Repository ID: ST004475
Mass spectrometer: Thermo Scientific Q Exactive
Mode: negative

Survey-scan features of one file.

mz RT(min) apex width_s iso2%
160.935 1.07 8.3e5 6 -
116.929 1.12 1.4e6 18 -
91.022 1.12 9.0e5 2 -
695.312 1.14 2.6e6 7 9
489.277 1.14 1.4e6 4 -
698.286 1.14 1.1e6 5 -
225.062 1.14 6.8e5 6 -
388.156 1.14 6.2e5 7 -
392.265 1.14 4.8e5 7 -
165.041 1.15 1.8e7 6 7
473.282 1.15 5.8e6 4 5
149.009 1.15 3.6e6 6 6
166.040 1.15 1.7e6 6 -
93.001 1.15 8.4e5 6 -
433.066 1.15 6.0e5 6 17
343.170 1.15 4.1e5 7 -
313.078 1.16 1.2e7 6 13
314.078 1.16 2.4e6 6 9
91.022 1.16 2.3e6 5 -
447.064 1.16 2.1e6 6 22
421.226 1.16 1.6e6 5 -
293.179 1.16 1.4e6 5 -
371.066 1.16 1.1e6 6 -
389.539 1.16 8.3e5 6 -
429.195 1.16 6.6e5 6 -
337.205 1.16 5.1e5 4 -
521.082 1.16 4.6e5 5 -
437.240 1.16 4.2e5 6 -
389.291 1.17 1.3e8 6 3
239.060 1.17 2.0e7 7 1
223.028 1.17 1.2e7 7 10
325.184 1.17 9.5e6 5 5
667.532 1.17 5.3e6 5 9
309.174 1.17 5.2e6 5 -
339.200 1.17 4.4e6 5 4
240.059 1.17 3.0e6 7 9
353.200 1.17 2.6e6 5 -
365.246 1.17 2.5e6 6 31
224.028 1.17 1.6e6 7 8
433.317 1.17 1.5e6 5 -
666.536 1.17 1.3e6 5 -
431.301 1.17 1.0e6 5 -
389.046 1.17 9.9e5 2 -
225.008 1.17 9.0e5 9 -
375.275 1.17 7.8e5 6 -
491.359 1.17 5.5e5 5 -
403.306 1.17 5.3e5 7 -
409.226 1.17 3.9e5 4 -
311.169 1.18 1.3e7 5 4
265.148 1.18 1.3e7 4 4
297.047 1.18 2.9e6 6 -
473.218 1.18 2.6e6 5 -
463.327 1.18 2.3e6 5 -
695.563 1.18 1.7e6 7 12
319.231 1.18 1.3e6 4 -
397.226 1.18 1.2e6 4 -
403.270 1.18 1.1e6 5 -
359.048 1.18 9.6e5 6 18
389.535 1.18 9.5e5 4 -
361.260 1.18 7.7e5 5 -
441.252 1.18 5.3e5 4 -
694.567 1.18 5.2e5 6 -
417.322 1.19 4.2e7 7 3
305.215 1.19 7.1e6 4 5
297.153 1.19 4.6e6 5 5
373.045 1.19 3.1e6 6 16
393.278 1.19 8.0e5 9 32
389.043 1.19 7.5e5 7 -
840.576 1.19 6.8e5 4 -
291.200 1.20 1.7e7 3 5
241.056 1.20 2.1e6 7 -
374.245 1.20 1.2e6 6 -
434.266 1.20 1.0e6 6 -
321.174 1.20 8.2e5 3 -
298.047 1.20 5.1e5 7 -
277.184 1.21 2.2e7 3 4
315.137 1.21 1.0e6 3 -
365.267 1.21 9.9e5 3 -
331.264 1.21 7.2e5 3 -
361.187 1.21 4.8e5 7 -
445.199 1.21 3.9e5 5 -
283.264 1.22 4.6e7 3 2
303.233 1.22 9.1e6 3 2
281.248 1.22 5.3e6 3 -
327.233 1.22 4.1e6 3 -
613.541 1.22 3.7e6 3 -
585.510 1.22 2.7e6 2 -
299.026 1.22 2.6e6 7 -
329.249 1.22 1.6e6 3 -
337.236 1.22 1.1e6 2 -
641.572 1.22 1.0e6 3 -
301.166 1.22 5.6e5 10 -
269.249 1.22 5.5e5 3 -
305.248 1.22 5.4e5 3 -
307.264 1.22 5.3e5 3 -
319.195 1.22 4.0e5 2 -
255.233 1.22 3.6e7 3 1
279.233 1.22 4.3e6 3 -
301.217 1.22 2.5e6 3 -
305.179 1.22 1.3e6 3 -
360.200 1.22 6.8e5 3 -
233.155 1.22 3.9e5 14 -
322.184 1.23 5.0e6 3 4
282.153 1.23 3.3e6 3 5
297.243 1.23 1.7e6 3 -
235.170 1.23 1.5e6 3 -
293.176 1.23 1.3e6 5 -
320.169 1.23 1.0e6 3 -
554.346 1.23 9.0e5 3 -
269.212 1.23 8.8e5 4 -
299.259 1.23 8.8e5 3 -
291.164 1.23 7.8e5 3 -
307.195 1.23 7.2e5 3 -
242.176 1.23 7.1e5 8 -
271.228 1.23 6.9e5 3 -
582.377 1.23 6.2e5 3 -
248.080 1.23 5.7e5 2 -
602.346 1.23 5.2e5 3 -
300.200 1.23 4.8e5 2 -
258.153 1.23 4.5e5 3 -
242.122 1.24 1.9e6 5 -
132.868 1.24 1.0e6 5 -
244.138 1.24 1.0e6 5 -
277.129 1.24 6.6e5 8 -
202.091 1.24 6.3e5 9 -
134.865 1.24 5.9e5 6 -
280.138 1.24 4.7e5 3 -
291.145 1.24 4.1e5 7 -
134.866 1.24 4.0e5 5 -
217.108 1.24 3.9e5 3 -
172.991 1.25 2.6e6 7 21
123.902 1.25 1.5e6 14 -
259.119 1.25 1.1e6 7 -
215.092 1.25 6.8e5 9 -
125.900 1.25 6.6e5 14 -
177.077 1.25 5.5e5 8 -
93.035 1.25 4.3e5 11 -
233.103 1.25 4.0e5 9 -
155.874 1.26 2.8e6 9 -
125.899 1.26 4.6e5 14 -
231.087 1.26 4.1e5 9 -
187.097 1.27 5.4e5 9 -
159.869 1.27 3.8e5 9 -
178.880 1.28 1.8e6 7 -
157.872 1.28 8.5e5 9 -
141.071 1.28 8.2e5 8 -
158.939 1.28 7.1e5 9 -
234.976 1.28 6.3e5 12 -
82.954 1.29 2.4e6 7 -
110.976 1.29 8.5e5 7 -
180.879 1.29 8.0e5 6 -
159.066 1.29 7.6e5 9 -
165.019 1.29 4.7e5 9 -
137.024 1.29 4.5e5 11 -
217.003 1.30 8.0e6 13 -
146.908 1.30 3.7e6 7 43
142.020 1.30 3.0e6 15 -
145.051 1.30 1.2e6 8 -
84.951 1.30 9.9e5 7 -
299.006 1.30 6.3e5 10 -
140.963 1.31 8.3e5 9 -
119.035 1.32 9.0e5 16 -
146.966 1.32 8.9e5 9 -
143.021 1.32 5.8e5 15 -
305.023 1.32 4.9e5 9 -
92.975 1.32 3.8e5 15 -
223.020 1.33 1.9e6 11 -
217.976 1.33 1.7e6 11 5
98.949 1.33 1.5e6 10 -
105.989 1.33 1.3e6 25 -
80.917 1.33 6.5e5 7 -
78.919 1.33 5.9e5 7 -
99.926 1.33 4.5e5 9 -
314.946 1.33 4.1e5 11 -
201.025 1.34 2.4e6 14 -
138.020 1.34 1.3e6 24 -
100.946 1.34 5.0e5 8 -
365.246 1.37 7.0e5 16 -
393.278 1.37 5.1e5 14 -
119.947 1.38 4.2e5 9 -
141.071 1.39 6.3e5 4 -
189.861 1.39 4.3e5 5 -
197.808 1.40 3.0e7 6 -
195.811 1.40 2.4e7 6 -
199.805 1.40 1.4e7 6 22
96.970 1.40 1.5e6 10 -
193.815 1.40 1.4e6 6 -
134.866 1.40 7.1e5 10 -
198.808 1.40 6.4e5 6 -
153.869 1.41 3.9e6 7 -
155.866 1.41 2.5e6 7 -
134.865 1.41 1.3e6 11 -
167.837 1.41 1.0e6 3 -
169.834 1.41 8.5e5 13 -
196.811 1.41 5.3e5 6 -
176.836 1.41 5.2e5 5 -
154.869 1.41 4.5e5 7 -
209.949 1.42 3.6e6 3 14
132.868 1.42 2.6e6 10 -
172.842 1.42 1.6e6 5 -
